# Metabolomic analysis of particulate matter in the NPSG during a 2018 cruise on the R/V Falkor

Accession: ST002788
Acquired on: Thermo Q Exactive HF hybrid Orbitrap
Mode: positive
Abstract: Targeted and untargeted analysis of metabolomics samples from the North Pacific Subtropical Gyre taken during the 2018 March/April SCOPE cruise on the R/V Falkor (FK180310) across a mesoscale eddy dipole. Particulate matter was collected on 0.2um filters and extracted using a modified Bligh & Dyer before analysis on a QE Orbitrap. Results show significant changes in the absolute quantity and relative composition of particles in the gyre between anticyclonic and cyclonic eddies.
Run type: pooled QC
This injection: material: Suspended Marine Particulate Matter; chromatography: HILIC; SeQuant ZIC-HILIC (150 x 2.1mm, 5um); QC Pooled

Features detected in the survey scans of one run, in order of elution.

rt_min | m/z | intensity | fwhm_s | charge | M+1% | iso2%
16.37 | 337.205 | 4.5e4 | 17 | - | - | -
16.37 | 408.259 | 4.5e4 | 69 | - | - | -
16.38 | 121.966 | 5.1e4 | 81 | - | - | -
16.38 | 244.191 | 5.1e4 | 242 | - | - | -
16.38 | 224.037 | 4.3e4 | 20 | - | - | -
16.40 | 95.050 | 6.6e4 | 11 | - | - | -
16.43 | 62.983 | 3.8e5 | 4 | - | - | -
16.43 | 120.973 | 3.7e5 | 4 | - | - | -
16.43 | 186.944 | 2.2e5 | 5 | - | - | -
16.43 | 73.077 | 1.3e5 | 5 | - | - | -
16.43 | 126.103 | 1.2e5 | 5 | - | - | -
16.43 | 130.098 | 1.2e5 | 6 | - | - | -
16.43 | 112.087 | 7.3e4 | 54 | - | - | -
16.43 | 128.082 | 5.9e4 | 8 | - | - | -
16.43 | 283.283 | 5.4e4 | 272 | - | - | -
16.43 | 138.066 | 4.7e4 | 11 | - | - | -
16.43 | 223.021 | 4.6e4 | 15 | - | - | -
16.47 | 209.154 | 4.4e4 | 31 | - | - | -
16.47 | 418.244 | 4.4e4 | 19 | - | - | -
16.47 | 137.060 | 4.4e4 | 41 | - | - | -
16.49 | 94.546 | 2.8e5 | 26 | - | - | -
16.52 | 115.558 | 4.4e4 | 25 | - | - | -
16.53 | 168.044 | 1.6e5 | 383 | - | - | -
16.53 | 360.238 | 4.3e4 | 5 | - | - | -
16.58 | 95.546 | 4.6e4 | 8 | - | - | -
16.59 | 128.954 | 2.9e5 | 4 | - | - | -
16.61 | 316.176 | 4.6e4 | 140 | - | - | -
16.62 | 224.037 | 5.1e4 | 21 | - | - | -
16.64 | 165.051 | 2.1e5 | 373 | - | - | -
16.64 | 143.070 | 4.6e4 | 24 | - | - | -
16.64 | 341.196 | 4.5e4 | 141 | - | - | -
16.64 | 196.097 | 4.4e4 | 14 | - | - | -
16.65 | 124.038 | 1.9e5 | 374 | - | - | -
16.65 | 391.285 | 5.7e4 | 237 | - | - | -
16.68 | 196.133 | 5.0e4 | 66 | - | - | -
16.72 | 94.546 | 3.1e5 | 16 | - | - | -
16.72 | 101.985 | 8.1e4 | 363 | - | - | -
16.72 | 95.050 | 7.6e4 | 13 | - | - | -
16.72 | 297.049 | 4.8e4 | 169 | - | - | -
16.73 | 140.067 | 6.0e4 | 357 | - | - | -
16.73 | 241.155 | 5.1e4 | 83 | - | - | -
16.73 | 338.218 | 5.0e4 | 18 | - | - | -
16.73 | 238.115 | 4.5e4 | 31 | - | - | -
16.75 | 149.133 | 4.8e4 | 53 | - | - | -
16.76 | 396.971 | 6.2e4 | 307 | - | - | -
16.76 | 154.005 | 4.6e4 | 58 | - | - | -
16.78 | 127.112 | 4.7e4 | 54 | - | - | -
16.79 | 271.008 | 8.4e4 | 353 | - | - | -
16.79 | 420.260 | 6.0e4 | 179 | - | - | -
16.79 | 311.186 | 4.3e4 | 7 | - | - | -
16.82 | 95.049 | 7.5e4 | 14 | - | - | -
16.85 | 315.181 | 4.3e4 | 39 | - | - | -
16.93 | 94.547 | 2.7e5 | 19 | - | - | -
16.96 | 280.264 | 1.0e5 | 498 | - | - | -
16.96 | 142.002 | 5.9e4 | 316 | - | - | -
16.97 | 95.050 | 7.6e4 | 24 | - | - | -
16.97 | 273.134 | 4.5e4 | 81 | - | - | -
16.97 | 278.212 | 4.5e4 | 26 | - | - | -
16.99 | 112.084 | 4.4e4 | 65 | - | - | -
17.00 | 352.197 | 4.8e4 | 137 | - | - | -
17.02 | 270.012 | 8.3e4 | 352 | - | - | -
17.02 | 183.034 | 4.7e4 | 60 | - | - | -
17.02 | 187.144 | 4.3e4 | 31 | - | - | -
17.03 | 94.546 | 2.6e5 | 14 | - | - | -
17.03 | 242.020 | 5.1e4 | 152 | - | - | -
17.05 | 104.908 | 4.7e4 | 110 | - | - | -
17.05 | 231.123 | 4.7e4 | 21 | - | - | -
17.11 | 166.071 | 2.2e5 | 377 | - | - | -
17.11 | 192.062 | 1.8e5 | 371 | - | - | -
17.11 | 143.011 | 1.4e5 | 370 | - | - | -
17.11 | 284.988 | 1.1e5 | 337 | - | - | -
17.11 | 239.165 | 4.6e4 | 44 | - | - | -
17.11 | 152.039 | 4.6e4 | 20 | - | - | -
17.11 | 224.037 | 4.4e4 | 53 | - | - | -
17.16 | 239.022 | 3.8e5 | 312 | - | - | -
17.16 | 241.019 | 1.7e5 | 269 | - | - | -
17.16 | 200.042 | 1.7e5 | 350 | - | - | -
17.17 | 314.002 | 1.5e5 | 335 | - | - | -
17.28 | 94.546 | 3.0e5 | 19 | - | - | -
17.29 | 182.078 | 3.2e5 | 371 | - | - | -
17.29 | 95.546 | 5.1e4 | 61 | - | - | -
17.31 | 311.186 | 4.9e4 | 79 | - | - | -
17.31 | 140.107 | 4.4e4 | 34 | - | - | -
17.32 | 167.068 | 1.9e5 | 362 | - | - | -
17.32 | 95.049 | 6.3e4 | 5 | - | - | -
17.38 | 199.006 | 1.8e5 | 349 | - | - | -
17.38 | 95.050 | 7.3e4 | 5 | - | - | -
17.40 | 437.997 | 7.3e4 | 288 | - | - | -
17.40 | 257.933 | 5.7e4 | 15 | - | - | -
17.40 | 141.014 | 5.0e4 | 129 | - | - | -
17.41 | 115.087 | 3.3e5 | 4 | - | - | -
17.41 | 113.071 | 3.1e5 | 4 | - | - | -
17.41 | 109.077 | 2.8e5 | 4 | - | - | -
17.41 | 140.082 | 2.7e5 | 4 | - | - | -
17.41 | 126.066 | 2.5e5 | 4 | - | - | -
17.41 | 131.082 | 2.5e5 | 5 | - | - | -
17.41 | 89.072 | 2.5e5 | 4 | - | - | -
17.41 | 102.067 | 2.5e5 | 5 | - | - | -
17.41 | 127.087 | 2.3e5 | 4 | - | - | -
17.41 | 95.061 | 2.3e5 | 6 | - | - | -
